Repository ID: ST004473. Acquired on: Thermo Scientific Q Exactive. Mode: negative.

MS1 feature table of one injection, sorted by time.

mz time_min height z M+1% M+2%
113.061 4.00 4.1e5 - - -
285.171 4.00 2.8e5 - - -
271.155 4.00 2.8e5 - - -
239.093 4.00 2.7e5 - - -
271.083 4.00 2.2e5 - - -
241.073 4.00 1.3e6 1 14 -
257.103 4.00 1.2e6 1 12 -
202.091 4.00 1.0e6 - - -
507.273 4.00 8.4e5 1 29 -
265.075 4.00 8.0e5 - - -
271.119 4.00 6.9e5 1 16 -
259.083 4.00 6.1e5 - - -
227.093 4.00 4.8e5 - - -
189.041 4.00 4.6e5 - - -
299.151 4.00 4.0e5 - - -
241.012 4.00 3.8e5 - - -
285.135 4.00 3.4e5 - - -
315.146 4.00 3.4e5 - - -
269.104 4.00 3.4e5 - - -
555.274 4.00 3.2e5 - - -
229.072 4.00 3.2e5 - - -
255.124 4.00 3.1e5 - - -
283.119 4.00 3.0e5 - - -
313.166 4.00 3.0e5 - - -
211.134 4.00 2.8e5 - - -
369.301 4.00 2.6e5 - - -
297.171 4.00 2.6e5 - - -
325.106 4.00 2.6e5 - - -
249.127 4.00 2.6e5 - - -
309.112 4.00 2.5e5 - - -
341.197 4.00 2.4e5 - - -
317.125 4.00 2.4e5 - - -
297.135 4.00 2.4e5 - - -
315.182 4.00 2.3e5 - - -
287.187 4.00 2.3e5 - - -
327.146 4.00 2.2e5 - - -
269.140 4.00 2.1e5 - - -
303.109 4.00 2.1e5 - - -
159.030 4.00 2.0e5 - - -
241.145 4.01 1.3e6 1 14 -
129.092 4.01 1.2e6 1 7 -
157.051 4.01 1.0e6 1 10 -
167.035 4.01 7.3e5 - - -
199.134 4.01 6.0e5 - - -
145.087 4.01 4.5e5 - - -
241.031 4.01 4.2e5 - - -
185.046 4.01 4.2e5 - - -
185.082 4.01 4.0e5 - - -
197.082 4.01 3.8e5 - - -
239.129 4.01 3.5e5 - - -
285.099 4.01 2.5e5 - - -
295.096 4.01 2.2e5 - - -
271.192 4.01 2.1e5 - - -
141.056 4.01 2.1e5 - - -
229.108 4.01 1.2e6 1 13 -
257.140 4.01 6.3e5 1 18 -
227.129 4.01 3.6e5 - - -
201.113 4.01 2.7e5 - - -
169.051 4.01 2.7e5 - - -
125.061 4.01 2.4e5 - - -
335.127 4.01 2.4e5 - - -
199.061 4.01 2.4e5 - - -
217.072 4.01 2.3e5 - - -
95.025 4.02 1.6e6 1 6 -
840.533 4.02 9.8e5 1 53 38
243.124 4.02 8.4e5 - - -
840.577 4.02 6.1e5 1 52 18
233.103 4.02 5.3e5 - - -
187.098 4.02 5.0e5 - - -
123.045 4.02 4.7e5 - - -
864.577 4.02 4.4e5 1 50 -
145.014 4.02 3.3e5 - - -
868.608 4.02 2.3e5 1 43 -
277.122 4.02 2.2e5 - - -
307.096 4.02 2.1e5 - - -
245.103 4.02 5.2e5 - - -
183.066 4.02 3.7e5 - - -
201.077 4.02 3.0e5 - - -
762.509 4.02 2.8e5 1 56 -
231.088 4.03 7.4e5 - - -
136.077 4.03 2.1e5 - - -
134.895 4.04 1.2e6 - - -
334.252 4.04 5.0e5 1 21 -
333.112 4.04 4.4e5 - - -
136.892 4.04 3.7e5 - - -
83.025 4.04 2.0e5 - - -
844.566 4.05 4.2e5 1 53 48
816.576 4.05 2.4e5 1 47 -
313.100 4.06 4.1e5 - - -
426.186 4.07 4.0e5 1 28 33
792.533 4.08 8.5e5 1 48 41
162.843 4.09 2.2e5 - - -
143.035 4.11 2.1e5 - - -
584.128 4.12 3.6e5 - - -
218.104 4.12 4.8e5 - - -
181.062 4.13 2.2e5 - - -
531.124 4.13 1.3e6 1 28 -
159.067 4.13 5.3e5 - - -
171.066 4.13 2.4e5 - - -
71.014 4.14 1.2e6 - - -
97.066 4.14 4.2e5 - - -
406.434 4.14 3.5e5 - - -
976.273 4.14 3.5e5 - - -
887.295 4.14 2.6e5 1 62 26
203.093 4.14 2.6e5 - - -
480.118 4.15 7.0e5 1 30 -
885.296 4.15 3.3e5 - - -
479.124 4.15 3.2e5 - - -
405.901 4.15 3.2e5 1 27 -
533.121 4.16 1.2e6 1 29 33
974.275 4.16 2.1e5 - - -
378.133 4.16 3.2e5 - - -
588.122 4.16 2.3e5 1 34 -
478.121 4.17 1.1e6 - - -
849.319 4.17 7.5e5 1 57 43
586.125 4.17 5.6e5 - - -
405.909 4.17 4.0e5 - - -
886.298 4.17 2.3e5 - - -
585.129 4.17 2.2e5 - - -
406.422 4.19 2.8e5 - - -
406.427 4.23 2.9e5 - - -
405.903 4.27 2.4e5 1 27 -
106.041 4.31 3.7e5 - - -
405.907 4.33 2.5e5 1 26 -
332.059 4.38 2.3e5 - - -
406.431 4.39 2.6e5 1 27 -
127.017 4.43 2.1e5 - - -
405.904 4.44 2.7e5 1 26 -
159.067 4.44 3.0e5 - - -
146.025 4.46 3.2e5 - - -
406.430 4.47 2.5e5 - - -
159.066 4.52 2.2e5 - - -
185.118 4.53 4.1e5 - - -
405.907 4.53 2.1e5 1 27 -
159.067 4.55 2.2e5 - - -
106.041 4.66 4.7e5 - - -
330.919 4.70 2.8e5 - - -
106.041 4.87 2.9e5 - - -
252.942 4.88 2.5e5 - - -
171.103 5.10 1.1e6 - - -
199.098 5.29 3.4e5 - - -
106.041 5.38 7.3e5 - - -
83.025 5.38 2.2e5 - - -
514.285 5.61 4.4e5 - - -
127.017 5.62 2.5e5 - - -
127.077 5.75 2.2e5 - - -
106.041 5.81 2.4e5 - - -
106.041 5.90 2.8e5 - - -
127.017 5.98 2.8e5 - - -
106.041 6.02 3.9e5 - - -
838.673 6.12 4.0e5 - - -
429.651 6.19 2.5e5 - - -
98.949 6.22 4.8e5 - - -
127.017 6.24 3.0e5 - - -
695.333 6.31 5.6e5 - - -
803.337 6.33 2.3e5 - - -
445.322 6.35 5.2e5 - - -
836.509 6.35 2.3e5 - - -
496.994 6.36 4.8e5 - - -
695.999 6.36 4.9e5 - - -
492.487 6.37 3.4e5 - - -
765.338 6.37 2.2e5 - - -
479.326 6.38 2.3e5 - - -
838.007 6.41 6.6e5 - - -
515.327 6.41 3.9e5 - - -
839.338 6.41 3.4e5 - - -
481.989 6.43 3.3e5 - - -
800.674 6.43 2.3e5 - - -
946.010 6.43 2.0e5 - - -
553.325 6.43 3.7e5 - - -
408.655 6.43 2.5e5 - - -
837.008 6.45 3.2e5 - - -
487.494 6.46 3.5e5 - - -
766.670 6.46 2.3e5 - - -
693.336 6.46 3.9e5 - - -
658.667 6.46 2.5e5 - - -
588.660 6.46 2.3e5 - - -
802.672 6.51 2.7e5 - - -
500.988 6.51 4.7e5 - - -
500.322 6.54 6.2e5 - - -
640.999 6.54 2.6e5 - - -
783.007 6.56 3.6e5 - - -
409.321 6.56 3.1e5 - - -
696.665 6.56 4.3e5 - - -
785.004 6.56 3.9e5 - - -
554.657 6.57 2.0e5 - - -
127.017 6.58 2.9e5 - - -
677.000 6.58 2.4e5 - - -
694.668 6.63 5.5e5 - - -
519.987 6.63 2.7e5 - - -
482.655 6.63 2.3e5 - - -
642.996 6.65 2.2e5 - - -
642.330 6.66 2.8e5 - - -
359.979 6.68 2.3e5 - - -
837.508 6.68 2.3e5 - - -
498.325 6.68 9.2e5 - - -
499.657 6.68 8.4e5 - - -
551.994 6.68 4.8e5 - - -
443.991 6.68 3.9e5 - - -
445.988 6.69 5.1e5 - - -
